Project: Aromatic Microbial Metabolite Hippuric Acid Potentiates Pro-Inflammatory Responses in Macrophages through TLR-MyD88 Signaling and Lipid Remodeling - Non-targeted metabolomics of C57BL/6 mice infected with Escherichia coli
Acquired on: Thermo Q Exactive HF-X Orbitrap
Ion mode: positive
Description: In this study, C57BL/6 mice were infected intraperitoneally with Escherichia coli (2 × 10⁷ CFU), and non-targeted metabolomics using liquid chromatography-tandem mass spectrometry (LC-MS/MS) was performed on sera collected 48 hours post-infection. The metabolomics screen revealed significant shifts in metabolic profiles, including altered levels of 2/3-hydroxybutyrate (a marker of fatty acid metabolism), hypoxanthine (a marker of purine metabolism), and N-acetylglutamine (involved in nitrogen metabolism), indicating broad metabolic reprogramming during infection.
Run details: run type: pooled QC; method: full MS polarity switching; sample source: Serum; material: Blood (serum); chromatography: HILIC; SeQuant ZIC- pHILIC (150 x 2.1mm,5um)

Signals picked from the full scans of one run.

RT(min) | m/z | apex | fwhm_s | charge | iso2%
10.94 | 308.0817 | 5.0e5 | 9 | 2 | -
10.94 | 336.0414 | 3.8e5 | 8 | - | -
10.94 | 635.1428 | 2.7e5 | 8 | - | -
10.94 | 691.0629 | 2.7e5 | 7 | - | -
10.96 | 104.0723 | 3.1e5 | 8 | - | -
10.98 | 304.1622 | 5.0e6 | 10 | 1 | -
10.98 | 276.1560 | 3.1e6 | 9 | 1 | -
10.98 | 195.1233 | 1.6e6 | 5 | - | -
10.98 | 277.1037 | 2.7e5 | 8 | - | -
10.98 | 220.9356 | 2.7e5 | 29 | - | -
11.00 | 556.1393 | 3.0e5 | 9 | - | -
11.01 | 198.9537 | 2.8e6 | 66 | - | -
11.01 | 152.5849 | 6.1e5 | 9 | - | -
11.01 | 254.9491 | 5.0e5 | 14 | - | -
11.01 | 320.1095 | 3.9e5 | 8 | - | -
11.01 | 741.0132 | 2.9e5 | 16 | - | -
11.03 | 118.0866 | 5.6e6 | 24 | - | -
11.03 | 278.5732 | 9.0e5 | 8 | 2 | -
11.03 | 192.0331 | 3.4e5 | 10 | - | -
11.05 | 740.9508 | 4.3e5 | 6 | - | -
11.05 | 714.4742 | 4.1e5 | 14 | - | -
11.07 | 135.1019 | 3.7e6 | 45 | - | -
11.09 | 59.0607 | 5.2e6 | 9 | - | -
11.09 | 370.0988 | 4.4e5 | 9 | - | -
11.09 | 257.9782 | 3.9e5 | 52 | - | -
11.11 | 280.9943 | 1.9e6 | 70 | 1 | -
11.11 | 104.1073 | 1.4e6 | 4 | - | -
11.11 | 192.0508 | 3.0e5 | 9 | - | -
11.13 | 129.0186 | 1.8e6 | 4 | 1 | -
11.13 | 199.9877 | 1.3e6 | 22 | - | -
11.13 | 176.9777 | 4.5e5 | 24 | - | -
11.13 | 415.9319 | 3.1e5 | 20 | - | -
11.13 | 157.9889 | 2.7e5 | 98 | - | -
11.15 | 217.9984 | 6.3e6 | 9 | 1 | -
11.15 | 215.0167 | 9.3e5 | 8 | - | -
11.15 | 249.0723 | 4.3e5 | 9 | - | -
11.16 | 118.0866 | 6.3e6 | 8 | - | -
11.16 | 214.0914 | 4.0e6 | 126 | - | -
11.16 | 158.9611 | 2.1e6 | 11 | - | -
11.16 | 139.0030 | 2.1e6 | 13 | - | -
11.16 | 195.1232 | 1.7e6 | 37 | - | -
11.16 | 123.0407 | 7.9e5 | 296 | - | -
11.16 | 424.9186 | 6.1e5 | 12 | - | -
11.16 | 175.0243 | 5.4e5 | 13 | - | -
11.16 | 157.0136 | 3.9e5 | 11 | - | -
11.16 | 714.8115 | 3.1e5 | 9 | - | -
11.18 | 289.9810 | 3.1e6 | 10 | 1 | 32
11.18 | 331.0076 | 1.9e6 | 10 | 1 | 34
11.18 | 98.9845 | 1.1e6 | 109 | - | -
11.18 | 206.1525 | 9.0e5 | 13 | 2 | -
11.18 | 307.0075 | 8.4e5 | 11 | - | -
11.18 | 584.8200 | 7.3e5 | 12 | 1 | 41
11.18 | 290.9789 | 5.4e5 | 10 | - | -
11.18 | 465.9454 | 3.6e5 | 11 | - | -
11.18 | 449.8823 | 3.3e5 | 11 | - | -
11.18 | 332.0054 | 3.0e5 | 10 | - | -
11.20 | 212.0896 | 7.9e5 | 51 | - | -
11.20 | 297.0574 | 4.2e5 | 10 | - | -
11.20 | 408.8555 | 4.1e5 | 17 | - | -
11.20 | 163.0757 | 3.8e5 | 393 | - | -
11.20 | 88.2326 | 3.1e5 | 101 | - | -
11.20 | 176.9523 | 2.9e5 | 31 | - | -
11.22 | 528.9002 | 3.8e6 | 146 | - | -
11.22 | 147.0292 | 1.4e6 | 11 | - | -
11.22 | 193.0349 | 1.1e6 | 12 | - | -
11.22 | 111.0080 | 9.4e5 | 12 | - | -
11.22 | 176.9753 | 9.4e5 | 46 | - | -
11.22 | 168.9901 | 8.9e5 | 9 | - | -
11.22 | 369.9624 | 8.1e5 | 24 | - | -
11.22 | 550.8696 | 5.2e5 | 112 | - | -
11.22 | 256.0307 | 4.4e5 | 15 | - | -
11.22 | 265.9810 | 3.4e5 | 12 | - | -
11.22 | 309.0030 | 3.3e5 | 10 | - | -
11.22 | 186.0167 | 2.7e5 | 10 | - | -
11.24 | 176.9674 | 1.1e6 | 19 | - | -
11.24 | 188.1161 | 9.8e5 | 9 | 2 | -
11.24 | 282.9918 | 3.4e5 | 49 | - | -
11.24 | 387.9486 | 2.9e5 | 10 | - | -
11.24 | 330.1705 | 2.9e5 | 33 | - | -
11.24 | 194.9953 | 2.8e5 | 28 | - | -
11.24 | 248.0223 | 2.8e5 | 6 | - | -
11.24 | 337.9349 | 2.6e5 | 10 | - | -
11.26 | 158.9611 | 2.2e6 | 6 | - | -
11.26 | 176.9763 | 8.1e5 | 55 | - | -
11.26 | 194.0036 | 4.2e5 | 24 | - | -
11.26 | 194.0041 | 3.6e5 | 10 | - | -
11.26 | 133.0281 | 3.5e5 | 7 | - | -
11.28 | 354.9400 | 7.5e5 | 78 | - | -
11.28 | 714.6435 | 5.1e5 | 13 | - | -
11.28 | 228.1963 | 3.3e5 | 292 | - | -
11.30 | 95.9969 | 2.8e5 | 22 | - | -
11.31 | 105.1043 | 1.1e6 | 6 | - | -
11.31 | 704.8645 | 1.0e6 | 112 | - | -
11.31 | 353.9391 | 1.0e6 | 46 | - | -
11.31 | 239.9676 | 6.0e5 | 54 | - | -
11.33 | 104.1127 | 8.7e5 | 6 | - | -
11.33 | 113.1583 | 4.8e5 | 18 | - | -
11.35 | 113.1730 | 5.5e5 | 8 | - | -
11.35 | 113.1535 | 5.2e5 | 4 | - | -
11.35 | 113.1703 | 4.3e5 | 12 | - | -
11.35 | 315.9424 | 4.2e5 | 24 | - | -
11.35 | 107.0859 | 2.9e5 | 143 | - | -
11.35 | 64.1030 | 2.8e5 | 4 | - | -
11.37 | 113.1709 | 4.2e5 | 6 | - | -
11.37 | 113.1686 | 4.2e5 | 11 | - | -
11.37 | 113.1589 | 3.1e5 | 13 | - | -
11.37 | 68.1297 | 2.8e5 | 15 | - | -
11.39 | 58.0655 | 2.1e6 | 8 | - | -
11.39 | 131.1182 | 2.1e6 | 13 | - | -
11.39 | 69.1375 | 9.3e5 | 15 | - | -
11.41 | 112.1576 | 1.5e6 | 15 | - | -
11.41 | 205.1552 | 4.5e5 | 11 | - | -
11.41 | 104.4168 | 2.8e5 | 13 | - | -
11.41 | 103.7990 | 2.8e5 | 9 | - | -
11.43 | 64.1031 | 2.7e5 | 7 | - | -
11.44 | 60.0811 | 2.3e6 | 11 | - | -
11.44 | 59.0733 | 4.8e5 | 16 | - | -
11.48 | 205.0865 | 2.8e5 | 240 | - | -
11.52 | 194.0850 | 5.8e6 | 6 | - | -
11.52 | 59.0607 | 5.5e6 | 18 | - | -
11.52 | 113.1619 | 1.3e6 | 7 | - | -
11.58 | 59.0607 | 5.6e6 | 5 | - | -
11.58 | 265.1122 | 1.4e6 | 19 | - | -
11.58 | 122.0717 | 6.0e5 | 18 | - | -
11.58 | 314.9445 | 3.2e5 | 153 | - | -
11.59 | 194.0851 | 6.4e6 | 5 | - | -
11.59 | 118.0866 | 5.9e6 | 22 | - | -
11.59 | 186.1606 | 4.5e5 | 51 | - | -
11.63 | 338.3422 | 4.7e5 | 86 | - | -
11.63 | 313.1763 | 3.0e5 | 291 | - | -
11.65 | 212.0896 | 7.3e5 | 10 | - | -
11.65 | 161.0965 | 3.1e5 | 397 | - | -
11.67 | 172.1337 | 2.5e6 | 141 | - | -
11.67 | 176.9685 | 1.7e6 | 11 | - | -
11.67 | 280.2640 | 3.0e5 | 114 | - | -
11.67 | 221.1502 | 3.0e5 | 10 | - | -
11.69 | 194.0850 | 6.7e6 | 14 | - | -
11.69 | 239.1395 | 4.0e6 | 224 | - | -
11.71 | 118.0865 | 6.0e6 | 14 | - | -
11.71 | 135.1019 | 3.5e6 | 29 | - | -
11.71 | 212.1030 | 4.8e5 | 15 | - | -
11.71 | 212.1044 | 2.8e5 | 8 | - | -
11.73 | 308.0915 | 7.7e5 | 10 | - | -
11.76 | 61.0400 | 1.9e6 | 90 | - | -
11.76 | 195.1232 | 1.5e6 | 16 | - | -
11.76 | 212.0906 | 6.1e5 | 8 | - | -
11.78 | 88.0760 | 5.4e6 | 52 | - | -
11.78 | 171.1132 | 4.9e6 | 29 | - | -
11.78 | 175.1446 | 4.7e6 | 14 | 1 | -
11.78 | 194.0033 | 2.8e5 | 37 | - | -
11.80 | 309.1660 | 3.8e5 | 19 | - | -
11.86 | 172.1336 | 2.7e6 | 21 | - | -
11.86 | 141.1139 | 1.9e6 | 15 | - | -
11.90 | 151.6260 | 1.1e6 | 12 | - | -
11.91 | 195.1233 | 1.4e6 | 8 | - | -
11.93 | 59.0607 | 6.2e6 | 27 | - | -
11.93 | 151.0969 | 1.9e6 | 11 | - | -
11.95 | 147.1132 | 2.5e6 | 11 | 1 | -
11.97 | 62.0604 | 6.6e6 | 6 | - | -
11.97 | 212.0900 | 6.1e5 | 17 | - | -
11.99 | 170.0929 | 4.1e6 | 16 | - | -
12.03 | 728.8095 | 4.1e5 | 146 | - | -
12.03 | 185.1290 | 2.9e5 | 10 | - | -
12.05 | 162.1641 | 1.1e6 | 6 | 2 | -
12.06 | 176.9763 | 6.1e5 | 56 | - | -
12.08 | 194.0851 | 5.4e6 | 6 | - | -
12.08 | 352.9312 | 4.2e5 | 9 | - | -
12.10 | 179.1289 | 1.3e6 | 8 | 2 | -
12.12 | 135.1019 | 3.2e6 | 5 | - | -
12.12 | 126.1030 | 1.8e6 | 37 | 1 | -
12.12 | 61.0400 | 1.7e6 | 6 | - | -
12.12 | 162.1641 | 1.4e6 | 9 | 2 | -
12.14 | 151.0969 | 1.8e6 | 132 | - | -
12.14 | 357.2502 | 1.4e6 | 14 | 1 | -
12.14 | 189.1602 | 1.3e6 | 3 | - | -
12.14 | 194.0035 | 2.8e5 | 40 | - | -
12.16 | 141.1139 | 1.7e6 | 47 | - | -
12.16 | 552.8460 | 9.7e5 | 150 | - | -
12.18 | 194.0851 | 5.8e6 | 6 | - | -
12.22 | 59.0607 | 5.6e6 | 14 | - | -
12.22 | 195.1233 | 1.4e6 | 14 | - | -
12.22 | 109.0764 | 5.9e5 | 42 | - | -
12.23 | 118.0866 | 6.4e6 | 58 | - | -
12.23 | 72.0810 | 9.5e5 | 50 | - | -
12.23 | 164.1286 | 3.3e5 | 15 | - | -
12.25 | 88.0760 | 5.2e6 | 9 | - | -
12.27 | 168.0693 | 5.7e5 | 5 | - | -
12.31 | 130.0866 | 1.4e6 | 16 | 1 | -
12.33 | 62.0604 | 2.9e6 | 7 | - | -
12.35 | 61.0400 | 1.8e6 | 12 | - | -
12.35 | 84.0810 | 6.6e5 | 14 | - | -
12.35 | 190.1574 | 3.0e5 | 10 | - | -
12.37 | 114.0917 | 6.1e6 | 76 | - | -
12.37 | 59.0607 | 6.1e6 | 34 | - | -
12.37 | 91.0545 | 1.8e6 | 49 | - | -
12.37 | 124.0873 | 1.2e6 | 19 | - | -
12.37 | 74.0966 | 9.2e5 | 167 | - | -
12.38 | 210.0800 | 3.0e5 | 256 | - | -
12.38 | 189.1652 | 2.7e5 | 15 | - | -
12.40 | 172.1336 | 2.6e6 | 10 | - | -
